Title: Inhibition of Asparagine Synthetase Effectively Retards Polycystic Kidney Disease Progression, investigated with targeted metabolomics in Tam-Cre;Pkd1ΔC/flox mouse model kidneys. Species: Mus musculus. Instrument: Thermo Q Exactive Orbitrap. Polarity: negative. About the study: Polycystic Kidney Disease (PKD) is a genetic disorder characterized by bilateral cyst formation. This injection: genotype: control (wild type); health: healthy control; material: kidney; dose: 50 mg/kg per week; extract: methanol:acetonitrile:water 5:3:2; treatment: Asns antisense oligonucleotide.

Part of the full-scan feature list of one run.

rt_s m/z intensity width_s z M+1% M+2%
122 868.608 3.9e5 15 1 58 -
122 351.221 2.0e5 2 - - -
122 106.041 1.9e5 1 - - -
122 848.581 1.9e5 7 1 51 -
122 152.035 1.8e5 3 - - -
122 511.304 1.4e5 2 - - -
122 225.150 7.9e4 6 - - -
122 311.186 7.6e4 2 - - -
122 843.588 7.1e4 4 - - -
122 782.498 4.2e5 10 - - -
122 469.283 3.8e5 2 1 21 -
122 432.279 2.6e5 2 - - -
122 128.035 5.7e4 3 - - -
122 461.249 6.2e5 1 2 47 -
122 850.560 6.1e5 14 1 55 -
122 489.278 4.3e5 2 1 40 -
122 155.108 4.1e5 2 - - -
122 622.336 3.0e5 1 1 26 -
122 513.310 2.2e5 1 - - -
122 854.592 1.9e5 10 - - -
122 485.403 1.3e5 1 - - -
122 853.579 8.5e4 13 - - -
122 371.084 7.9e4 11 - - -
122 387.203 7.8e4 2 - - -
122 793.414 7.1e4 1 - - -
122 629.354 6.7e4 1 - - -
122 273.098 6.5e4 7 - - -
122 96.065 6.3e4 14 - - -
122 923.503 6.1e4 1 - - -
122 358.123 6.0e4 6 - - -
122 359.171 5.8e4 2 - - -
123 391.213 4.1e5 1 1 27 -
123 834.529 3.8e5 12 1 51 -
123 463.265 2.5e5 1 2 46 -
123 395.247 2.0e5 1 - - -
123 874.597 1.5e5 8 - - -
123 808.514 1.3e5 11 1 54 -
123 566.346 1.2e5 1 - - -
123 375.257 1.1e5 19 - - -
123 375.277 1.0e5 2 - - -
